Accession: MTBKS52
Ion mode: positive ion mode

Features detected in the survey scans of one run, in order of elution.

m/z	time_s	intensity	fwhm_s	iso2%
573.518	1038	3.0e1	6	-
761.580	1038	2.1e1	4	-
618.601	1039	5.8e1	5	-
574.538	1039	4.9e1	9	-
691.528	1039	4.1e1	5	-
473.358	1039	3.0e1	4	-
555.573	1039	3.0e1	3	-
726.699	1039	2.8e1	8	-
570.479	1039	2.8e1	3	-
612.643	1039	2.2e1	6	-
452.400	1039	2.1e1	5	-
509.489	1039	2.1e1	6	-
709.673	1039	2.0e1	3	-
493.444	1039	1.8e1	4	-
539.535	1039	4.4e1	11	-
401.298	1039	4.1e1	8	-
672.650	1039	3.9e1	6	-
537.523	1039	3.8e1	14	-
651.668	1039	3.4e1	3	-
775.546	1039	3.3e1	4	-
391.295	1039	2.5e1	4	-
527.546	1039	2.2e1	6	-
226.956	1039	1.7e1	7	-
764.544	1040	5.7e1	13	-
644.614	1040	4.9e1	4	-
672.635	1040	4.6e1	8	-
607.609	1040	4.5e1	3	-
525.512	1040	2.6e1	6	-
494.460	1040	2.4e1	7	-
528.548	1040	2.4e1	4	-
538.536	1040	6.0e1	18	-
536.519	1040	5.2e1	9	-
688.662	1040	4.7e1	14	-
661.639	1040	3.8e1	7	-
520.478	1040	3.1e1	7	-
597.639	1040	3.0e1	5	-
570.606	1040	2.2e1	7	-
419.328	1040	2.1e1	4	-
466.438	1040	1.6e1	4	-
616.579	1041	5.7e1	28	-
633.619	1041	4.1e1	4	-
532.477	1041	2.6e1	4	-
371.285	1041	2.1e1	3	-
708.517	1041	5.4e1	9	-
751.521	1041	5.1e1	4	-
595.599	1041	4.5e1	15	-
563.532	1041	4.1e1	11	-
684.637	1041	3.6e1	7	-
716.688	1041	3.2e1	5	-
719.542	1041	2.6e1	5	-
604.585	1042	7.0e1	6	-
644.606	1042	5.0e1	5	-
526.535	1042	4.4e1	21	-
528.427	1042	2.1e1	3	-
569.483	1042	1.5e1	2	-
593.579	1042	5.4e1	6	-
574.533	1042	4.9e1	17	-
647.631	1042	3.5e1	4	-
569.586	1042	2.7e1	4	-
821.584	1042	2.3e1	7	-
273.170	1042	2.1e1	6	-
102.093	1042	1.7e1	5	-
721.515	1042	1.5e1	4	-
650.658	1043	6.8e1	31	-
603.569	1043	5.2e1	5	-
690.680	1043	5.1e1	11	-
619.598	1043	5.0e1	14	-
679.674	1043	4.4e1	5	-
357.268	1043	3.8e1	11	-
613.550	1043	3.7e1	4	-
265.969	1043	2.7e1	7	-
512.516	1043	2.7e1	6	-
112.089	1043	1.9e1	3	-
609.615	1043	5.7e1	19	-
563.540	1043	4.4e1	4	-
656.611	1043	4.2e1	13	-
704.701	1043	4.0e1	11	-
577.554	1043	3.8e1	8	-
413.271	1043	3.7e1	3	-
642.587	1043	3.6e1	5	-
615.559	1043	3.6e1	7	-
508.487	1043	3.2e1	14	-
547.505	1043	3.1e1	18	-
521.479	1043	2.7e1	11	-
708.726	1043	2.7e1	7	-
129.990	1043	2.2e1	3	-
541.570	1043	2.0e1	4	-
621.617	1044	5.5e1	35	-
641.591	1044	3.5e1	7	-
158.970	1044	1.7e1	4	-
662.655	1044	6.5e1	13	-
548.522	1044	4.7e1	3	-
623.634	1044	4.2e1	6	-
628.576	1044	4.1e1	9	-
730.709	1044	3.1e1	8	-
339.350	1044	3.0e1	14	-
708.751	1044	2.4e1	5	-
102.090	1044	2.0e1	7	-
540.548	1045	4.9e1	10	-
603.560	1045	4.7e1	4	-
682.642	1045	4.0e1	4	-
522.500	1045	3.8e1	8	-
445.320	1045	3.3e1	5	-
533.478	1045	2.8e1	3	-
541.543	1045	2.4e1	4	-
509.497	1045	2.1e1	7	-
504.448	1045	2.0e1	8	-
604.577	1045	6.5e1	6	-
313.244	1045	3.6e1	5	-
549.519	1045	3.5e1	4	-
612.547	1045	3.1e1	5	-
523.499	1045	3.0e1	7	-
406.336	1045	2.9e1	14	-
542.566	1045	2.9e1	13	-
489.341	1045	2.1e1	7	-
528.568	1045	2.1e1	6	-
506.472	1045	2.1e1	6	-
565.552	1046	4.8e1	10	-
631.594	1046	3.9e1	9	-
528.555	1046	1.9e1	8	-
724.689	1046	1.9e1	4	-
511.499	1046	1.8e1	4	-
638.657	1046	4.7e1	3	-
579.560	1046	4.6e1	5	-
625.662	1046	3.3e1	3	-
694.499	1046	2.7e1	5	-
484.378	1046	1.5e1	4	-
771.484	1047	6.7e1	2	-
813.502	1047	6.3e1	3	-
576.550	1047	6.1e1	37	-
630.591	1047	5.2e1	7	-
731.448	1047	5.1e1	3	-
607.601	1047	5.1e1	9	-
548.515	1047	4.4e1	10	-
806.585	1047	4.3e1	3	-
546.499	1047	3.8e1	4	-
547.497	1047	3.8e1	10	-
487.361	1047	3.0e1	4	-
599.536	1047	2.7e1	6	-
569.583	1047	2.6e1	6	-
794.580	1047	2.6e1	4	-
795.561	1047	1.5e1	4	-
634.635	1047	6.4e1	7	-
644.616	1047	5.4e1	3	-
658.630	1047	5.2e1	5	-
575.534	1047	4.0e1	20	-
598.531	1047	3.2e1	7	-
539.528	1047	3.0e1	7	-
673.640	1047	3.0e1	5	-
686.455	1047	2.3e1	3	-
493.454	1047	2.0e1	5	-
542.453	1047	1.6e1	4	-
662.668	1048	6.3e1	3	-
652.676	1048	5.2e1	13	-
684.632	1048	4.6e1	4	-
668.637	1048	4.1e1	4	-
643.590	1048	3.3e1	7	-
429.325	1048	2.7e1	9	-
525.518	1048	2.7e1	6	-
570.598	1048	2.5e1	6	-
602.563	1048	5.9e1	11	-
640.590	1048	5.1e1	5	-
672.647	1048	4.6e1	6	-
686.645	1048	3.9e1	10	-
615.566	1048	3.6e1	4	-
217.106	1048	3.2e1	7	-
486.273	1048	2.9e1	4	-
585.515	1048	2.5e1	3	-
530.476	1048	2.4e1	8	-
487.378	1048	2.2e1	5	-
466.443	1048	1.8e1	6	-
692.696	1049	5.1e1	7	-
589.543	1049	4.6e1	6	-
676.679	1049	4.6e1	3	-
695.513	1049	2.4e1	8	-
541.557	1049	2.1e1	4	-
541.437	1049	1.9e1	4	-
632.609	1049	6.9e1	22	-
660.637	1049	6.6e1	12	-
624.628	1049	6.0e1	4	-
182.193	1049	5.3e1	26	-
553.550	1049	4.9e1	4	-
565.551	1049	4.8e1	7	-
601.536	1049	4.8e1	3	-
526.530	1049	4.2e1	8	-
551.526	1049	3.8e1	4	-
663.660	1049	3.5e1	8	-
265.974	1049	2.2e1	5	-
492.455	1049	2.0e1	5	-
495.474	1049	1.9e1	12	-
618.603	1050	6.6e1	6	-
510.505	1050	3.9e1	9	-
612.635	1050	3.4e1	5	-
500.522	1050	1.6e1	4	-
554.565	1050	6.0e1	23	-
603.566	1050	5.3e1	7	-
638.658	1050	5.0e1	6	-
591.566	1050	5.0e1	11	-
595.591	1050	4.8e1	8	-
524.523	1050	4.4e1	19	-
534.502	1050	3.5e1	11	-
611.637	1050	3.0e1	6	-
558.502	1050	2.9e1	4	-
528.427	1050	2.7e1	6	-
712.677	1050	2.5e1	5	-
493.445	1050	1.6e1	4	-
678.501	1050	1.6e1	6	-
568.580	1051	7.0e1	21	-
596.608	1051	6.8e1	10	-
605.573	1051	5.2e1	5	-
674.659	1051	5.0e1	8	-
607.590	1051	4.9e1	4	-
600.541	1051	3.6e1	5	-
112.092	1051	2.5e1	8	-
507.464	1051	1.7e1	4	-
678.682	1051	5.4e1	9	-
443.336	1051	2.9e1	5	-
583.593	1051	2.9e1	4	-
698.664	1051	2.7e1	4	-
494.474	1051	2.6e1	4	-
486.261	1051	2.4e1	6	-
304.979	1051	1.5e1	5	-
577.541	1052	4.8e1	5	-
522.507	1052	4.3e1	9	-
575.535	1052	4.2e1	9	-
663.637	1052	4.1e1	4	-
642.583	1052	3.7e1	4	-
217.109	1052	3.3e1	13	-
661.649	1052	3.3e1	6	-
535.504	1052	3.3e1	11	-
532.489	1052	3.0e1	3	-
700.666	1052	2.9e1	4	-
707.662	1052	2.2e1	6	-
124.089	1052	1.6e1	8	-
623.618	1052	4.6e1	5	-
633.621	1052	4.1e1	7	-
716.699	1052	3.5e1	6	-
643.602	1052	3.3e1	6	-
625.546	1052	3.3e1	7	-
112.089	1052	2.1e1	5	-
366.326	1052	1.5e1	5	-
636.646	1053	6.7e1	13	-
644.605	1053	5.4e1	6	-
658.624	1053	4.3e1	3	-
413.277	1053	3.2e1	2	-
694.729	1053	3.1e1	6	-
525.520	1053	2.6e1	4	-
512.518	1053	2.6e1	4	-
733.567	1053	2.4e1	5	-
533.481	1053	2.2e1	8	-
676.663	1053	5.3e1	5	-
601.544	1053	3.9e1	4	-
641.576	1053	3.1e1	5	-
593.580	1054	5.5e1	13	-
672.632	1054	4.5e1	4	-
659.630	1054	3.3e1	11	-
625.557	1054	3.3e1	4	-
542.577	1054	1.8e1	6	-
504.455	1054	1.5e1	3	-
357.264	1054	4.4e1	10	-
695.692	1054	2.5e1	5	-
653.686	1054	2.4e1	4	-
519.468	1054	2.3e1	8	-
581.572	1055	4.9e1	3	-
614.564	1055	3.8e1	4	-
145.986	1055	3.1e1	5	-
496.484	1055	2.7e1	5	-
710.672	1055	2.7e1	5	-
680.614	1055	2.5e1	3	-
662.665	1055	5.7e1	3	-
751.539	1055	3.9e1	8	-
385.301	1055	3.4e1	5	-
627.561	1055	3.3e1	10	-
102.091	1055	2.2e1	9	-
579.570	1056	4.9e1	3	-
623.636	1056	4.0e1	6	-
629.569	1056	3.9e1	6	-
489.351	1056	3.1e1	5	-
273.172	1056	2.9e1	9	-
734.789	1056	1.9e1	3	-
726.673	1056	1.8e1	8	-
713.672	1056	1.5e1	4	-
613.543	1056	3.2e1	3	-
446.318	1056	2.3e1	4	-
615.562	1057	4.0e1	4	-
598.618	1057	3.3e1	4	-
559.497	1057	3.0e1	23	-
730.716	1057	2.4e1	5	-
676.673	1057	6.4e1	3	-
265.968	1057	5.8e1	6	-
628.577	1057	4.4e1	8	-
682.662	1057	3.1e1	5	-
718.708	1057	3.1e1	4	-
692.692	1058	5.3e1	6	-
445.323	1058	3.4e1	5	-
486.267	1058	3.3e1	6	-
585.513	1058	3.2e1	10	-
543.461	1058	2.5e1	5	-
511.495	1058	1.9e1	4	-
596.613	1058	6.1e1	4	-
588.552	1058	5.0e1	12	-
158.972	1058	4.5e1	5	-
548.514	1058	3.9e1	2	-
670.610	1058	3.7e1	4	-
611.636	1058	3.0e1	4	-
545.491	1058	3.0e1	8	-
362.934	1058	2.4e1	5	-
399.312	1058	2.2e1	4	-
498.912	1058	2.1e1	4	-
339.351	1058	1.7e1	5	-
662.646	1059	6.3e1	4	-
658.617	1059	4.7e1	8	-
129.992	1059	4.2e1	11	-
615.552	1059	3.6e1	6	-
430.915	1059	2.9e1	6	-
530.468	1059	1.5e1	4	-
684.627	1059	4.2e1	5	-
694.489	1059	3.8e1	8	-
555.570	1059	2.5e1	5	-
734.757	1059	2.4e1	4	-
595.488	1059	2.2e1	5	-
494.475	1059	2.1e1	3	-
765.527	1059	1.9e1	5	-
660.641	1060	6.1e1	3	-
313.241	1060	3.8e1	12	-
614.569	1060	2.9e1	3	-
605.574	1060	4.9e1	6	-
567.568	1060	3.8e1	2	-
698.645	1060	2.9e1	3	-
520.485	1060	2.7e1	6	-
694.739	1060	2.1e1	5	-
626.666	1060	2.1e1	2	-
341.276	1060	1.9e1	6	-
592.588	1061	6.8e1	4	-
338.343	1061	5.7e1	4	-
595.603	1061	5.1e1	7	-
656.606	1061	4.2e1	9	-
663.650	1061	3.7e1	6	-
696.660	1061	2.9e1	10	-
484.495	1061	2.2e1	6	-
644.609	1061	5.8e1	8	-
630.592	1061	5.3e1	6	-
601.539	1061	5.0e1	4	-
510.505	1061	3.2e1	6	-
566.568	1062	7.0e1	15	-
646.626	1062	6.6e1	8	-
605.586	1062	6.1e1	5	-
631.591	1062	5.2e1	6	-
688.664	1062	5.0e1	10	-
575.526	1062	4.9e1	19	-
714.673	1062	3.5e1	4	-
730.704	1062	3.4e1	5	-
496.482	1062	3.4e1	5	-
521.489	1062	2.7e1	7	-
687.643	1062	2.6e1	5	-
484.399	1062	1.8e1	3	-
478.436	1062	1.6e1	5	-
469.354	1062	1.5e1	4	-
578.574	1062	6.0e1	5	-
638.655	1062	5.7e1	4	-
617.580	1062	4.7e1	11	-
642.589	1062	4.6e1	9	-
633.611	1062	4.4e1	5	-
533.492	1062	3.7e1	7	-
613.550	1062	3.7e1	11	-
659.617	1062	3.6e1	4	-
401.297	1062	3.0e1	8	-
697.657	1062	2.9e1	6	-
584.524	1062	2.7e1	5	-
556.581	1062	2.6e1	7	-
519.456	1062	2.5e1	4	-
491.432	1062	2.3e1	7	-
495.469	1062	2.0e1	6	-
619.601	1063	5.8e1	9	-
562.533	1063	5.8e1	34	-
658.637	1063	5.4e1	7	-
674.656	1063	5.2e1	6	-
690.685	1063	4.7e1	6	-
670.623	1063	3.8e1	4	-
265.968	1063	3.7e1	7	-
641.579	1063	3.6e1	4	-
509.483	1063	2.7e1	7	-
708.732	1063	2.6e1	3	-
740.717	1063	1.8e1	6	-
485.387	1063	1.6e1	4	-
568.575	1063	6.3e1	8	-
550.535	1063	6.2e1	26	-
672.643	1063	5.5e1	11	-
551.534	1063	4.3e1	21	-
573.513	1063	4.3e1	5	-
561.517	1063	4.0e1	5	-
661.637	1063	3.9e1	4	-
559.490	1063	3.8e1	7	-
649.660	1063	3.7e1	4	-
599.531	1063	3.4e1	4	-
625.547	1063	3.3e1	4	-
704.713	1063	3.1e1	3	-
726.652	1063	2.7e1	4	-
529.438	1063	2.3e1	6	-
497.481	1063	2.1e1	5	-
